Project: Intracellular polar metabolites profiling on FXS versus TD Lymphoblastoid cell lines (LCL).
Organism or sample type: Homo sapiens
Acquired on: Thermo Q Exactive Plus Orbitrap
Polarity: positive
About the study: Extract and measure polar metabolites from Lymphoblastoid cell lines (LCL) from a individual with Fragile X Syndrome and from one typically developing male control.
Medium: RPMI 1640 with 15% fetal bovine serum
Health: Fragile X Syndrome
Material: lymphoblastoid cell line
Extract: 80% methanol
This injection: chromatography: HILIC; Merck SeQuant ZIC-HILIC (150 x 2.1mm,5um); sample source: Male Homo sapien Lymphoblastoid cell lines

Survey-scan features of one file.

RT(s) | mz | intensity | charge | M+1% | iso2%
416 | 234.918 | 3.4e4 | - | - | -
416 | 132.089 | 3.2e4 | - | - | -
417 | 88.113 | 2.8e5 | - | - | -
417 | 73.077 | 2.1e5 | - | - | -
417 | 144.927 | 1.3e5 | - | - | -
417 | 110.060 | 1.2e5 | - | - | -
417 | 145.986 | 9.4e4 | - | - | -
417 | 115.087 | 7.7e4 | - | - | -
417 | 107.049 | 7.5e4 | - | - | -
417 | 134.081 | 7.2e4 | - | - | -
417 | 97.992 | 7.1e4 | - | - | -
417 | 89.071 | 7.0e4 | - | - | -
417 | 102.067 | 6.6e4 | - | - | -
417 | 128.082 | 5.2e4 | - | - | -
417 | 103.956 | 4.9e4 | - | - | -
417 | 179.126 | 4.8e4 | - | - | -
417 | 126.066 | 4.7e4 | - | - | -
417 | 182.190 | 3.5e4 | - | - | -
417 | 276.107 | 2.6e4 | - | - | -
419 | 139.018 | 2.8e5 | - | - | -
419 | 148.097 | 1.9e5 | - | - | -
419 | 151.035 | 7.3e4 | - | - | -
419 | 343.234 | 7.0e4 | - | - | -
419 | 120.972 | 6.0e4 | - | - | -
419 | 140.082 | 5.5e4 | - | - | -
419 | 161.092 | 4.9e4 | - | - | -
419 | 96.081 | 4.8e4 | - | - | -
419 | 166.046 | 4.0e4 | - | - | -
419 | 153.139 | 3.7e4 | - | - | -
419 | 187.108 | 3.5e4 | - | - | -
419 | 142.159 | 3.4e4 | - | - | -
419 | 203.062 | 3.4e4 | - | - | -
419 | 275.091 | 3.2e4 | - | - | -
420 | 350.101 | 2.2e5 | 1 | 14 | -
420 | 333.169 | 1.4e5 | - | - | -
420 | 99.056 | 6.3e4 | - | - | -
420 | 168.946 | 4.1e4 | - | - | -
420 | 159.157 | 3.9e4 | - | - | -
420 | 134.096 | 2.8e4 | - | - | -
420 | 166.097 | 2.4e4 | - | - | -
422 | 146.092 | 1.3e5 | - | - | -
422 | 89.108 | 7.0e4 | - | - | -
422 | 372.083 | 6.7e4 | - | - | -
422 | 186.944 | 6.2e4 | - | - | -
422 | 147.984 | 4.4e4 | - | - | -
422 | 82.014 | 3.5e4 | - | - | -
422 | 142.948 | 3.5e4 | - | - | -
422 | 137.984 | 3.4e4 | - | - | -
422 | 405.199 | 3.3e4 | - | - | -
423 | 286.237 | 6.4e4 | - | - | -
423 | 122.006 | 6.1e4 | - | - | -
423 | 212.084 | 6.0e4 | - | - | -
423 | 72.045 | 3.9e4 | - | - | -
423 | 163.033 | 3.8e4 | - | - | -
423 | 230.175 | 3.6e4 | - | - | -
423 | 161.111 | 3.3e4 | - | - | -
423 | 185.128 | 3.0e4 | - | - | -
423 | 190.159 | 2.5e4 | - | - | -
425 | 162.121 | 1.6e5 | - | - | -
425 | 180.044 | 7.3e4 | - | - | -
425 | 104.104 | 6.1e4 | - | - | -
425 | 162.096 | 5.9e4 | - | - | -
425 | 103.039 | 5.8e4 | - | - | -
425 | 232.169 | 5.1e4 | - | - | -
425 | 212.149 | 3.4e4 | - | - | -
425 | 174.149 | 3.2e4 | - | - | -
425 | 184.133 | 3.1e4 | - | - | -
426 | 164.116 | 3.1e5 | 1 | 12 | -
426 | 163.109 | 2.1e5 | - | - | -
426 | 181.008 | 1.9e5 | - | - | -
426 | 416.373 | 7.4e4 | - | - | -
426 | 162.178 | 7.1e4 | - | - | -
426 | 224.128 | 4.7e4 | - | - | -
426 | 141.102 | 3.8e4 | - | - | -
426 | 141.091 | 3.1e4 | - | - | -
426 | 140.069 | 2.9e4 | - | - | -
427 | 277.089 | 8.6e4 | - | - | -
427 | 162.094 | 8.2e4 | - | - | -
427 | 202.990 | 7.4e4 | - | - | -
427 | 140.118 | 6.0e4 | - | - | -
427 | 162.085 | 5.9e4 | - | - | -
427 | 215.223 | 5.9e4 | - | - | -
427 | 211.144 | 5.5e4 | - | - | -
427 | 246.243 | 4.5e4 | - | - | -
427 | 168.102 | 3.7e4 | - | - | -
427 | 208.133 | 3.6e4 | - | - | -
427 | 134.118 | 3.4e4 | - | - | -
427 | 104.097 | 3.2e4 | - | - | -
427 | 151.086 | 2.7e4 | - | - | -
429 | 385.128 | 2.0e5 | - | - | -
429 | 173.092 | 1.8e5 | - | - | -
429 | 197.090 | 1.4e5 | - | - | -
429 | 129.066 | 1.3e5 | - | - | -
429 | 198.089 | 1.1e5 | - | - | -
429 | 364.117 | 1.0e5 | - | - | -
429 | 125.038 | 9.2e4 | - | - | -
429 | 198.124 | 6.2e4 | - | - | -
429 | 174.112 | 4.6e4 | - | - | -
429 | 160.116 | 4.6e4 | - | - | -
429 | 198.017 | 4.3e4 | - | - | -
429 | 392.287 | 4.1e4 | - | - | -
429 | 115.095 | 3.7e4 | - | - | -
429 | 339.264 | 3.6e4 | - | - | -
429 | 171.138 | 3.6e4 | - | - | -
429 | 362.101 | 3.2e4 | - | - | -
429 | 189.179 | 3.2e4 | - | - | -
430 | 244.129 | 9.9e4 | - | - | -
430 | 237.185 | 7.7e4 | - | - | -
430 | 186.160 | 5.6e4 | - | - | -
430 | 128.107 | 5.2e4 | - | - | -
430 | 235.169 | 4.1e4 | - | - | -
430 | 342.336 | 3.6e4 | - | - | -
430 | 288.253 | 2.9e4 | - | - | -
430 | 234.981 | 2.8e4 | - | - | -
430 | 196.126 | 2.7e4 | - | - | -
432 | 213.123 | 2.2e5 | - | - | -
432 | 165.051 | 5.7e4 | - | - | -
432 | 192.138 | 5.0e4 | - | - | -
432 | 188.035 | 4.1e4 | - | - | -
432 | 496.420 | 2.8e4 | - | - | -
432 | 417.376 | 2.3e4 | - | - | -
433 | 166.053 | 3.3e5 | - | - | -
433 | 141.051 | 9.9e4 | - | - | -
433 | 98.072 | 8.5e4 | - | - | -
433 | 152.107 | 5.4e4 | - | - | -
433 | 147.022 | 4.4e4 | - | - | -
433 | 223.180 | 3.3e4 | - | - | -
433 | 267.173 | 2.3e4 | - | - | -
433 | 424.363 | 1.9e4 | - | - | -
435 | 428.275 | 8.1e4 | - | - | -
435 | 143.118 | 5.2e4 | - | - | -
435 | 121.105 | 4.4e4 | - | - | -
435 | 173.128 | 3.4e4 | - | - | -
435 | 468.389 | 2.9e4 | - | - | -
435 | 183.113 | 2.3e4 | - | - | -
436 | 284.197 | 1.7e5 | - | - | -
436 | 119.126 | 3.8e4 | - | - | -
436 | 206.067 | 3.7e4 | - | - | -
436 | 358.233 | 3.2e4 | - | - | -
436 | 270.315 | 2.8e4 | - | - | -
438 | 257.153 | 1.3e5 | - | - | -
438 | 204.086 | 1.1e5 | - | - | -
438 | 225.172 | 3.5e4 | - | - | -
438 | 163.133 | 3.5e4 | - | - | -
438 | 570.457 | 2.9e4 | - | - | -
438 | 310.053 | 2.6e4 | - | - | -
438 | 245.113 | 2.0e4 | - | - | -
439 | 380.112 | 1.9e5 | - | - | -
439 | 344.091 | 1.7e5 | - | - | -
439 | 291.021 | 1.6e5 | - | - | -
439 | 425.169 | 9.9e4 | - | - | -
439 | 98.985 | 7.7e4 | - | - | -
439 | 173.021 | 7.2e4 | - | - | -
439 | 140.011 | 5.7e4 | - | - | -
439 | 348.980 | 4.4e4 | - | - | -
439 | 173.165 | 4.4e4 | - | - | -
439 | 101.060 | 4.1e4 | - | - | -
439 | 235.092 | 4.0e4 | - | - | -
439 | 121.101 | 3.2e4 | - | - | -
439 | 228.123 | 2.8e4 | - | - | -
440 | 255.101 | 1.2e5 | - | - | -
440 | 203.102 | 1.1e5 | - | - | -
440 | 292.115 | 8.0e4 | - | - | -
440 | 402.094 | 5.4e4 | - | - | -
440 | 175.148 | 4.1e4 | - | - | -
440 | 134.096 | 2.8e4 | - | - | -
440 | 164.092 | 2.7e4 | - | - | -
442 | 289.162 | 1.2e5 | - | - | -
442 | 245.136 | 1.1e5 | - | - | -
442 | 259.092 | 7.7e4 | - | - | -
442 | 104.111 | 6.9e4 | - | - | -
442 | 292.035 | 5.0e4 | - | - | -
442 | 122.097 | 4.9e4 | - | - | -
442 | 243.184 | 4.3e4 | - | - | -
442 | 226.122 | 4.2e4 | - | - | -
442 | 186.076 | 3.7e4 | - | - | -
442 | 110.097 | 3.6e4 | - | - | -
442 | 197.165 | 3.5e4 | - | - | -
442 | 173.078 | 3.3e4 | - | - | -
442 | 153.139 | 2.9e4 | - | - | -
442 | 406.131 | 2.8e4 | - | - | -
442 | 261.221 | 2.4e4 | - | - | -
443 | 168.077 | 1.1e5 | - | - | -
443 | 149.128 | 8.9e4 | - | - | -
443 | 71.074 | 6.4e4 | - | - | -
443 | 103.095 | 6.3e4 | - | - | -
443 | 180.086 | 6.3e4 | - | - | -
443 | 138.055 | 6.1e4 | - | - | -
443 | 104.104 | 5.6e4 | - | - | -
443 | 162.076 | 4.4e4 | - | - | -
443 | 96.922 | 4.2e4 | - | - | -
443 | 212.113 | 4.0e4 | - | - | -
443 | 300.165 | 3.7e4 | - | - | -
443 | 148.112 | 3.5e4 | - | - | -
443 | 365.207 | 3.5e4 | - | - | -
443 | 133.076 | 2.8e4 | - | - | -
443 | 165.102 | 2.6e4 | - | - | -
445 | 80.948 | 1.6e5 | - | - | -
445 | 117.066 | 8.4e4 | - | - | -
445 | 400.244 | 5.0e4 | - | - | -
445 | 220.064 | 4.0e4 | - | - | -
445 | 384.149 | 3.7e4 | - | - | -
445 | 151.087 | 2.4e4 | - | - | -
445 | 225.196 | 2.2e4 | - | - | -
446 | 183.086 | 1.6e5 | - | - | -
446 | 213.094 | 1.2e5 | - | - | -
446 | 304.086 | 8.7e4 | - | - | -
446 | 165.076 | 4.2e4 | - | - | -
446 | 287.060 | 4.1e4 | - | - | -
446 | 222.097 | 3.8e4 | - | - | -
446 | 155.081 | 2.9e4 | - | - | -
446 | 141.102 | 2.9e4 | - | - | -
448 | 322.106 | 2.2e5 | - | - | -
448 | 90.055 | 1.9e5 | - | - | -
448 | 82.945 | 6.2e4 | - | - | -
448 | 200.007 | 5.7e4 | - | - | -
448 | 111.044 | 4.3e4 | - | - | -
448 | 83.050 | 3.5e4 | - | - | -
448 | 147.065 | 3.5e4 | - | - | -
448 | 201.016 | 2.6e4 | - | - | -
449 | 236.149 | 7.2e4 | - | - | -
449 | 129.055 | 6.8e4 | - | - | -
449 | 212.108 | 5.8e4 | - | - | -
449 | 141.006 | 3.5e4 | - | - | -
449 | 297.242 | 2.7e4 | - | - | -
449 | 123.117 | 2.4e4 | - | - | -
451 | 192.086 | 4.1e4 | - | - | -
451 | 124.034 | 3.7e4 | - | - | -
452 | 713.066 | 3.3e5 | - | - | -
452 | 711.069 | 3.2e5 | - | - | -
452 | 715.063 | 3.1e5 | - | - | -
452 | 338.050 | 1.8e5 | - | - | -
452 | 717.060 | 1.7e5 | - | - | -
452 | 709.072 | 1.6e5 | - | - | -
452 | 340.047 | 1.5e5 | - | - | -
452 | 336.053 | 1.1e5 | - | - | -
452 | 446.053 | 1.1e5 | - | - | -
452 | 444.056 | 9.9e4 | - | - | -
452 | 499.056 | 9.1e4 | - | - | -
452 | 177.043 | 8.7e4 | - | - | -
452 | 448.050 | 7.7e4 | - | - | -
452 | 179.040 | 7.6e4 | - | - | -
452 | 285.046 | 7.5e4 | - | - | -
452 | 501.053 | 7.3e4 | - | - | -
452 | 719.057 | 7.2e4 | - | - | -
452 | 342.044 | 6.2e4 | - | - | -
452 | 391.053 | 6.0e4 | - | - | -
452 | 283.050 | 5.6e4 | - | - | -
452 | 287.043 | 4.7e4 | - | - | -
452 | 219.097 | 4.1e4 | - | - | -
452 | 707.074 | 4.0e4 | - | - | -
452 | 395.047 | 3.6e4 | - | - | -
452 | 188.092 | 2.8e4 | - | - | -
452 | 154.980 | 2.7e4 | - | - | -
453 | 230.186 | 2.4e5 | - | - | -
453 | 241.129 | 1.5e5 | - | - | -
453 | 194.010 | 1.1e5 | - | - | -
453 | 308.091 | 9.0e4 | - | - | -
453 | 497.059 | 8.2e4 | - | - | -
453 | 393.050 | 5.8e4 | - | - | -
453 | 158.981 | 3.6e4 | - | - | -
453 | 450.047 | 3.6e4 | - | - | -
453 | 442.059 | 3.3e4 | - | - | -
455 | 274.092 | 3.1e5 | - | - | -
455 | 198.010 | 1.3e5 | - | - | -
455 | 156.984 | 7.7e4 | - | - | -
455 | 196.073 | 7.1e4 | - | - | -
455 | 223.081 | 3.8e4 | - | - | -
455 | 196.126 | 3.2e4 | - | - | -
455 | 130.154 | 3.2e4 | - | - | -
455 | 198.004 | 2.3e4 | - | - | -
456 | 95.061 | 2.0e5 | - | - | -
456 | 380.112 | 1.7e5 | - | - | -
456 | 951.154 | 1.1e5 | - | - | -
456 | 196.007 | 9.2e4 | - | - | -
456 | 292.102 | 6.8e4 | - | - | -
456 | 198.965 | 6.7e4 | - | - | -
456 | 178.071 | 6.6e4 | - | - | -
456 | 78.034 | 6.5e4 | - | - | -
456 | 200.962 | 5.7e4 | - | - | -
456 | 346.124 | 5.3e4 | - | - | -
456 | 258.118 | 4.7e4 | - | - | -
456 | 214.942 | 2.9e4 | - | - | -
456 | 97.029 | 2.5e4 | - | - | -
456 | 273.855 | 2.4e4 | - | - | -
456 | 131.082 | 2.4e4 | - | - | -
458 | 174.087 | 2.6e5 | 1 | 14 | -
458 | 184.030 | 6.8e4 | - | - | -
458 | 191.103 | 6.2e4 | - | - | -
458 | 388.181 | 5.9e4 | - | - | -
458 | 106.029 | 4.8e4 | - | - | -
458 | 212.127 | 4.2e4 | - | - | -
458 | 349.117 | 4.1e4 | - | - | -
458 | 176.143 | 3.9e4 | - | - | -
458 | 240.142 | 3.6e4 | - | - | -
458 | 130.050 | 3.3e4 | - | - | -
458 | 147.076 | 2.5e4 | - | - | -
459 | 182.033 | 1.4e5 | - | - | -
459 | 104.111 | 6.9e4 | - | - | -
459 | 147.055 | 5.9e4 | - | - | -
459 | 130.164 | 4.0e4 | - | - | -
459 | 202.107 | 3.4e4 | - | - | -
459 | 184.169 | 3.2e4 | - | - | -
459 | 231.189 | 3.0e4 | - | - | -
459 | 173.128 | 2.5e4 | - | - | -
459 | 121.975 | 2.2e4 | - | - | -
459 | 198.149 | 2.0e4 | - | - | -
461 | 310.113 | 1.1e5 | - | - | -
461 | 951.376 | 8.8e4 | - | - | -
461 | 950.597 | 8.6e4 | 3 | 151 | -
461 | 151.112 | 7.8e4 | - | - | -
461 | 103.123 | 5.7e4 | - | - | -
461 | 141.066 | 3.9e4 | - | - | -
461 | 147.113 | 2.7e4 | - | - | -
462 | 950.820 | 1.4e5 | - | - | -
462 | 951.043 | 1.2e5 | - | - | -
462 | 213.160 | 5.3e4 | - | - | -
462 | 254.211 | 3.9e4 | - | - | -
462 | 141.091 | 3.5e4 | - | - | -
462 | 195.088 | 2.9e4 | - | - | -
462 | 183.101 | 2.6e4 | - | - | -
464 | 139.018 | 2.5e5 | - | - | -
464 | 263.073 | 2.5e5 | - | - | -
464 | 284.197 | 1.8e5 | - | - | -
464 | 950.709 | 1.5e5 | - | - | -
464 | 176.092 | 1.4e5 | - | - | -
464 | 277.199 | 8.5e4 | - | - | -
464 | 366.132 | 6.2e4 | - | - | -
464 | 332.095 | 4.7e4 | - | - | -
464 | 339.264 | 4.4e4 | - | - | -
464 | 402.093 | 3.1e4 | - | - | -
464 | 153.091 | 2.7e4 | - | - | -
464 | 149.074 | 2.2e4 | - | - | -
465 | 90.055 | 2.4e5 | - | - | -
465 | 128.954 | 1.1e5 | - | - | -
465 | 166.064 | 1.0e5 | - | - | -
465 | 216.086 | 8.9e4 | - | - | -
465 | 144.927 | 7.2e4 | - | - | -
465 | 856.038 | 4.3e4 | - | - | -
465 | 180.062 | 3.9e4 | - | - | -
465 | 157.133 | 3.8e4 | - | - | -
465 | 288.253 | 2.5e4 | - | - | -
466 | 188.176 | 2.3e5 | - | - | -
466 | 164.029 | 2.2e5 | - | - | -
466 | 98.097 | 6.0e4 | - | - | -
466 | 314.269 | 5.1e4 | - | - | -
466 | 328.114 | 4.5e4 | - | - | -
466 | 174.149 | 3.1e4 | - | - | -
468 | 688.112 | 7.2e4 | - | - | -
468 | 335.094 | 6.8e4 | - | - | -
468 | 142.123 | 5.5e4 | - | - | -
468 | 152.071 | 5.1e4 | - | - | -
468 | 126.044 | 3.9e4 | - | - | -
468 | 192.062 | 3.8e4 | - | - | -
468 | 358.233 | 3.8e4 | - | - | -
468 | 280.162 | 2.6e4 | - | - | -
469 | 251.124 | 2.1e5 | - | - | -
469 | 428.275 | 8.8e4 | - | - | -
469 | 103.087 | 8.5e4 | - | - | -
469 | 196.064 | 8.1e4 | - | - | -
469 | 168.123 | 7.3e4 | - | - | -
469 | 186.112 | 6.8e4 | - | - | -
469 | 445.163 | 5.8e4 | - | - | -
469 | 279.231 | 5.3e4 | - | - | -
471 | 666.131 | 3.1e5 | 1 | 36 | -
471 | 193.122 | 7.4e4 | - | - | -
471 | 576.193 | 7.3e4 | - | - | -
471 | 97.040 | 6.1e4 | - | - | -
471 | 438.378 | 5.5e4 | - | - | -
471 | 292.035 | 4.7e4 | - | - | -
472 | 72.056 | 1.0e5 | - | - | -
472 | 112.112 | 8.1e4 | - | - | -
472 | 169.122 | 7.8e4 | - | - | -
472 | 193.143 | 6.7e4 | - | - | -
472 | 94.046 | 6.5e4 | - | - | -
472 | 180.138 | 5.4e4 | - | - | -
474 | 150.128 | 2.2e5 | - | - | -
474 | 289.162 | 1.8e5 | - | - | -
474 | 245.136 | 1.1e5 | - | - | -
474 | 336.087 | 1.0e5 | - | - | -
474 | 343.153 | 9.0e4 | - | - | -
474 | 164.092 | 8.6e4 | - | - | -
474 | 138.091 | 5.9e4 | - | - | -
475 | 136.048 | 1.9e5 | - | - | -
475 | 131.342 | 1.6e5 | - | - | -
475 | 132.817 | 1.4e5 | - | - | -
475 | 170.032 | 1.3e5 | - | - | -
475 | 125.038 | 1.1e5 | - | - | -
475 | 138.066 | 1.1e5 | - | - | -
475 | 338.050 | 7.3e4 | - | - | -
475 | 144.138 | 7.0e4 | - | - | -
475 | 176.029 | 6.0e4 | - | - | -
476 | 389.179 | 2.0e5 | - | - | -
476 | 284.106 | 1.8e5 | - | - | -
476 | 491.180 | 1.4e5 | - | - | -
476 | 87.079 | 1.2e5 | - | - | -
476 | 118.065 | 9.3e4 | - | - | -
476 | 208.169 | 9.2e4 | - | - | -
476 | 158.986 | 8.2e4 | - | - | -
476 | 115.050 | 8.0e4 | - | - | -
